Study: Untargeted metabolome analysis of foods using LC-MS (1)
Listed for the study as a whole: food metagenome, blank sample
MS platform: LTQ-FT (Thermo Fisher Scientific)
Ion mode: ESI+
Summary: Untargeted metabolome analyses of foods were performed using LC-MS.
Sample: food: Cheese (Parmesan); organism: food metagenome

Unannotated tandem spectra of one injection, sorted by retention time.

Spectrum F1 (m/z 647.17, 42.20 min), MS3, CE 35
MZ	I(rel)
254.0399	2
266.1103	7
282.2657	3
347.5168	7
382.5264	4
396.5723	6
477.9252	6
497.9863	5
506.5561	18
509.5716	9
519.4024	18
520.3727	4
560.9711	7
565.7518	22
566.3963	9
569.7535	18
574.2319	16
588.5666	3
590.9361	27
591.8813	16
611.0923	7
616.6311	5
617.4003	10
620.6325	19
626.5676	5
629.4797	15
638.4839	100
639.2881	27

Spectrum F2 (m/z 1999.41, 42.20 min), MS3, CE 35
MZ	I(rel)
1799.6821	6
1878.2239	6
1903.3884	5
1905.5994	7
1921.1074	8
1930.8650	6
1936.1047	7
1942.3140	23
1945.2422	8
1953.6926	7
1955.2576	6
1960.3591	9
1961.0129	33
1961.9128	10
1963.8958	8
1965.8965	11
1971.1697	4
1975.2163	9
1979.7039	25
1980.6003	17
1986.7881	17
1988.0376	5
1989.3982	63
1990.5166	42
1993.0864	5
1995.2063	44
1996.5691	100
1997.8647	9

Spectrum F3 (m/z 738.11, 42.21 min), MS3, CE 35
MZ	I(rel)
226.3255	21
227.1210	13
459.0517	32
461.5698	27
467.8606	79
468.6971	18
550.5565	15
590.0269	100
590.8972	61
592.8826	19
608.4835	60
621.2482	15
624.2307	41
625.2830	74
652.3839	19
664.3730	13
674.0797	18
675.2358	44
689.0656	64
698.3965	16
700.3550	58
703.2608	24
707.3627	56
709.0102	86
713.7104	69
715.6915	17
716.9114	20
728.1472	41

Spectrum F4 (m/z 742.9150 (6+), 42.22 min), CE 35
MZ	I(rel)
432.0115	19
506.9918	20
549.8930	15
583.2078	48
620.7950	36
647.2158	45
650.6606	20
696.1866	35
781.3757	20
786.8661	24
791.3715	52
865.7840	25
903.6204	53
916.4221	25
965.4050	22
979.7549	21
1873.4335	19
1921.9447	84
1924.9977	24
1947.1467	15
1961.2961	57
1963.4148	21
1969.9498	100
1988.2250	18
1989.2179	22
1995.3390	23
1996.1345	17
1998.5057	24

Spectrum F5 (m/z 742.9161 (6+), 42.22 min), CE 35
MZ	I(rel)
506.8670	15
549.9988	36
583.1669	95
620.7909	71
647.1822	100
650.7393	22
658.6464	18
696.1326	54
731.7803	21
781.3106	19
787.0978	41
791.3605	93
865.9623	79
867.3771	16
903.2967	30
904.0412	52
916.1685	22
916.7857	17
936.6077	17
965.1865	23
965.9203	15
979.5851	25
1947.3766	17
1952.9183	25
1965.5087	49
1966.3792	17
1974.5597	15
1986.1227	38

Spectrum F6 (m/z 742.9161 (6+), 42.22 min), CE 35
MZ	I(rel)
550.0583	44
583.0540	73
620.7228	73
647.1519	100
696.2194	65
731.7571	19
781.0952	22
784.7761	20
786.9551	34
791.3512	74
824.3068	25
866.0425	63
867.0678	25
873.8447	19
903.5159	81
916.0686	28
936.6201	33
965.3583	48
979.4656	23
998.3293	23
1022.0031	19
1054.7241	29
1916.5953	23
1966.3973	20
1972.5944	31
1978.3478	23
1987.1282	21
1999.8826	25

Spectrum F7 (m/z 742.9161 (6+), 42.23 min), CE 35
MZ	I(rel)
431.9622	23
549.9799	33
583.0480	88
620.7894	76
647.0455	67
647.7495	29
650.7204	28
695.9427	33
696.7504	34
731.5557	25
781.2209	23
787.2575	19
791.6365	67
865.9058	83
866.7370	21
903.2238	27
903.8438	68
916.0172	20
916.7747	21
936.5017	33
965.3076	39
979.7075	27
998.5898	23
1914.1808	45
1921.5577	31
1953.0555	100
1974.4587	72
1986.2893	41

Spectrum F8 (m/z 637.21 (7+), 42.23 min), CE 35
MZ	I(rel)
464.5035	28
550.0433	85
574.1128	24
582.9796	93
599.3989	61
613.6397	84
620.7744	30
650.7313	33
687.5161	28
695.9433	100
696.6360	62
717.2659	22
724.2303	38
748.8460	38
865.8698	54
903.7031	37
916.2101	41
965.2717	29
1822.9250	47
1905.8317	24
1953.9230	33
1955.7371	22
1970.2639	37
1972.6202	22
1979.6853	46
1984.7629	23
1992.1600	40
1994.4607	30

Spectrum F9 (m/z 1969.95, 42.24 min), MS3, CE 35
MZ	I(rel)
1809.2314	11
1821.9861	8
1857.3303	7
1864.2727	7
1879.2571	30
1882.5818	13
1895.4595	17
1898.0945	10
1902.5095	7
1907.8376	25
1913.6257	25
1917.6594	6
1926.9934	7
1933.5676	30
1934.9231	81
1935.7183	15
1936.7578	100
1942.7810	13
1944.8875	88
1949.0505	47
1950.8572	13
1952.0117	10
1954.6467	72
1960.1780	15
1961.8528	11
1963.3621	78
1966.0291	23
1967.1077	22

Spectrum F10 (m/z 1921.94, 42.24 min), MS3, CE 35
MZ	I(rel)
1874.4656	3
1881.0046	4
1886.8943	8
1888.9856	11
1891.7229	6
1894.2458	5
1910.0222	10
1911.1296	4
1913.2698	4
1915.7683	4
1916.6543	6
1918.5193	100
1920.0085	2

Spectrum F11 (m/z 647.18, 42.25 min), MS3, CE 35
MZ	I(rel)
266.0857	4
288.0894	3
338.2723	2
347.6086	4
366.8290	3
382.2280	7
392.3247	3
473.6146	4
491.4993	9
519.4177	21
520.6508	9
542.5686	6
555.9500	7
561.9933	10
564.8444	16
565.5207	5
582.9728	31
590.2151	13
591.3363	10
625.0284	4
629.1065	22
629.7619	21
632.8278	2
638.3372	100
639.0689	11

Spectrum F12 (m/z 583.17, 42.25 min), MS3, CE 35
MZ	I(rel)
225.9045	2
327.3776	3
355.4670	5
365.4113	6
382.1276	3
437.6916	5
453.9187	5
454.6721	3
464.5381	3
465.5429	7
482.3214	6
484.0972	15
489.5490	14
498.4736	4
502.6140	18
507.0582	25
519.5705	20
525.8945	7
529.4376	6
534.4750	17
540.1605	12
545.1415	23
550.0483	9
564.2440	8
565.3594	29
567.4026	11
571.5032	100
573.7068	35

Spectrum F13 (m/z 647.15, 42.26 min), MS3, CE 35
MZ	I(rel)
254.3446	6
364.4969	8
376.4877	4
408.4174	5
500.3987	9
501.4779	6
519.4687	24
520.7737	12
532.1006	6
532.9168	10
548.5964	7
560.2349	6
562.0960	14
562.7717	9
564.3012	12
565.6232	4
569.4883	11
578.5320	15
583.0333	16
599.4191	5
618.2551	8
624.4052	5
626.6688	8
629.6834	46
631.2416	5
633.2303	18
638.0430	72
638.7581	100

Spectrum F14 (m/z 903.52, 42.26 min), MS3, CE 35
MZ	I(rel)
541.9036	15
565.7350	32
581.0320	42
586.2972	25
625.8930	22
630.6121	18
654.9166	26
661.6565	12
663.4346	12
674.2746	29
675.5215	20
686.3021	27
696.7955	42
700.2193	19
723.2770	14
724.4412	18
779.0692	40
786.6750	31
816.5468	54
822.7689	13
823.6143	12
830.2528	23
837.2317	16
848.0540	14
853.5146	100
859.1985	22
885.6304	20
887.4214	10

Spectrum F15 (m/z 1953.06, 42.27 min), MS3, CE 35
MZ	I(rel)
1736.5571	2
1755.6609	4
1792.4482	4
1823.9373	3
1843.1218	11
1874.9006	3
1881.0957	3
1887.5129	4
1898.5085	30
1908.9573	3
1910.0330	9
1911.4890	7
1916.0735	100
1920.3599	2
1922.2988	3
1923.4094	8
1925.2390	5
1930.1807	13
1931.3416	9
1935.9495	2
1937.7087	15
1942.8391	37
1949.5212	7

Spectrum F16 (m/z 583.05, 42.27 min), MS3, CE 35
MZ	I(rel)
208.6178	6
357.6093	6
365.5532	21
366.2866	10
437.3586	7
454.3873	15
457.9791	10
470.3536	12
477.5298	4
483.5186	12
489.5093	15
517.4995	13
519.5901	9
520.5782	11
526.2690	18
538.9732	50
540.0040	32
544.6693	32
548.0365	19
548.9000	14
549.8265	20
550.5420	30
552.5375	4
563.0182	19
567.5766	7
571.1779	95
571.8950	39
573.9360	100

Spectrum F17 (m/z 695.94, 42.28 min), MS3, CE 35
MZ	I(rel)
217.2384	2
244.8972	4
326.1766	2
360.2416	2
445.4929	2
507.8331	2
555.8694	3
565.6906	22
574.1329	100
575.0378	3
580.6087	7
599.8517	2
616.0746	4
621.2946	15
630.0314	56
630.6658	18
638.9024	13
639.6642	2
648.0434	3
653.3266	3
674.4205	7
675.7864	2
679.0984	3
687.7102	21

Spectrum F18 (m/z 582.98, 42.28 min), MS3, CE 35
MZ	I(rel)
226.0294	7
254.3339	12
323.2292	7
327.5682	8
351.9446	14
365.2598	9
366.1070	6
382.4645	11
383.5897	15
450.6064	7
492.2956	12
495.5322	31
506.7143	15
519.5366	38
520.2331	14
526.1725	33
534.2233	7
540.6163	26
544.2537	51
545.4854	27
547.5045	22
549.6323	66
550.3618	58
565.4257	20
567.7836	50
569.2103	8
571.3873	100
572.0234	20

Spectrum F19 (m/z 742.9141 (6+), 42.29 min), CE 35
MZ	I(rel)
506.9122	15
550.0668	37
582.9660	83
620.5320	50
621.1496	27
646.9423	55
647.7118	49
650.6672	28
696.1827	60
731.5762	24
781.3126	41
786.9948	29
791.3369	100
815.2766	19
827.7790	16
865.8958	82
867.1454	29
897.7953	16
903.5969	94
916.2288	45
936.4241	29
965.1943	33
979.5473	22
998.3622	18
1022.0778	21
1054.6399	19
1960.6393	58
1978.5634	24

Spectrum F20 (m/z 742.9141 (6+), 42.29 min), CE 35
MZ	I(rel)
507.0171	21
549.9910	39
582.9346	69
583.5556	24
620.4949	28
621.1351	38
647.0085	55
647.6776	43
650.7156	16
658.8459	17
695.9627	30
696.7095	21
731.5864	23
781.2063	19
787.0508	40
791.4846	100
865.9297	79
867.0347	26
903.7062	84
904.7090	16
916.1424	24
916.7880	28
936.7114	21
965.3896	29
979.6748	35
1054.5503	19
1977.2089	21
1982.5120	33

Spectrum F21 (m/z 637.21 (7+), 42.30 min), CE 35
MZ	I(rel)
412.7620	14
464.4142	36
549.8915	75
573.9588	21
579.6089	32
583.0463	96
599.4346	70
613.6062	100
620.6544	14
650.7256	32
687.4297	20
695.9722	98
696.6096	75
724.3625	26
731.6978	24
744.7448	18
749.0400	58
781.1326	23
860.1013	15
865.8032	53
867.0505	18
903.6030	47
916.4055	31
959.5659	16
965.3326	46
1949.4001	15
1980.0940	40
1995.6903	17

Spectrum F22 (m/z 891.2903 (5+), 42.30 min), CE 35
MZ	I(rel)
574.0457	8
647.2669	30
696.0830	7
821.4966	8
857.7821	10
861.8190	13
865.4628	12
916.5750	12
965.1620	11
966.0397	9
998.1611	23
998.7981	13
1015.9036	17
1016.6713	13
1022.2178	100
1048.8516	9
1054.6736	38
1056.6836	23
1094.1443	9
1103.4607	38
1104.1108	18
1179.2065	16
1929.6788	9
1935.4830	9
1937.7483	11
1959.4535	13
1975.5697	7
1991.4398	9

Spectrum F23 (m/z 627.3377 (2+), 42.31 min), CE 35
MZ	I(rel)
213.0500	7
331.1115	15
376.1456	12
439.8197	5
502.4047	2
512.5661	2
521.4480	97
592.3087	9
617.5074	2
634.3915	3
781.4457	2
878.4969	100
879.4888	13
1041.6285	13
1042.6803	2

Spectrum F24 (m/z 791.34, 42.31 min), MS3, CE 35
MZ	I(rel)
244.0379	8
280.3244	32
339.3267	6
408.2078	50
449.5823	24
463.4526	19
489.3635	24
524.6531	20
542.4723	57
550.2260	54
558.9437	30
570.4770	8
574.0655	91
640.0687	65
654.0229	70
657.4196	26
666.1813	45
674.4368	15
689.4227	11
696.3316	85
709.9501	12
720.4326	17
731.7430	10
744.9487	16
757.9426	100
763.0609	55
781.0232	36
782.6108	94

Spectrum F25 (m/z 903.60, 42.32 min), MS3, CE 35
MZ	I(rel)
247.1887	18
462.9733	23
468.7513	18
514.0727	29
542.7480	18
553.5100	15
565.0071	31
566.1197	20
574.3857	14
615.8896	34
629.8785	67
642.3736	14
656.8745	30
672.3251	31
674.2429	28
687.4435	57
692.4032	28
696.0040	43
708.5800	14
717.6001	20
722.9064	33
769.0979	25
805.5218	14
822.5015	26
837.4039	21
842.5501	29
853.9498	100
885.7473	16

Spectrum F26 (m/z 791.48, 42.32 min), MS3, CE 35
MZ	I(rel)
319.4504	33
338.3093	32
355.3100	18
391.1805	11
411.9108	12
498.5754	16
565.4627	11
574.5320	17
581.0449	19
629.9870	28
637.0502	15
654.6851	24
674.5774	39
681.2676	18
689.6745	13
696.5955	63
729.4573	30
732.2057	59
744.2033	18
754.0771	100
758.4315	17
759.8558	10
775.7188	30
776.8659	16
777.6567	22
778.7784	13
779.6826	30
781.0687	26

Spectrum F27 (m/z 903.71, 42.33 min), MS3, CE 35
MZ	I(rel)
263.2143	13
427.4272	24
467.3394	10
486.8320	12
507.7723	21
541.2896	19
562.1605	14
563.1135	15
567.3758	13
570.1021	12
574.2476	87
601.8860	35
616.6265	18
621.9014	19
630.1262	18
637.3664	35
659.3578	46
687.9756	24
694.5078	23
696.0455	100
697.1448	11
722.3929	19
731.9172	46
782.2800	15
827.9661	29
854.2516	42
859.2709	37
886.2564	20

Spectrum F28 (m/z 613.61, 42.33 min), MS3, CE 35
MZ	I(rel)
427.3625	3
521.0278	7
575.7518	4
579.4048	34
583.5213	3
599.3176	100
600.6757	12

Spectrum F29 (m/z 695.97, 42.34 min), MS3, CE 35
MZ	I(rel)
245.2202	4
350.4067	2
432.5394	3
472.8283	3
485.6154	5
499.1258	6
530.6832	3
565.0797	15
566.0122	13
570.1258	4
574.0433	100
580.3517	21
581.0999	5
594.2349	9
607.2975	3
615.9734	11
621.3965	10
629.9301	35
630.5598	18
647.6313	4
672.1212	4
674.4363	3
679.0037	4
687.6938	38
689.5568	6

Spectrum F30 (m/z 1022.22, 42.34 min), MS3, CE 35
MZ	I(rel)
490.7613	11
606.3741	15
647.1694	26
760.0431	28
815.4934	32
862.0072	14
880.1129	14
907.3105	10
919.6803	38
934.7548	13
951.1000	22
957.6176	14
959.3052	24
963.1134	53
979.3859	22
982.7412	20
983.4221	30
984.4066	10
985.0532	24
988.0698	12
988.8018	56
996.3523	15
998.1691	44
1000.5767	17
1001.4202	12
1004.8065	10
1006.9437	46
1010.2598	100
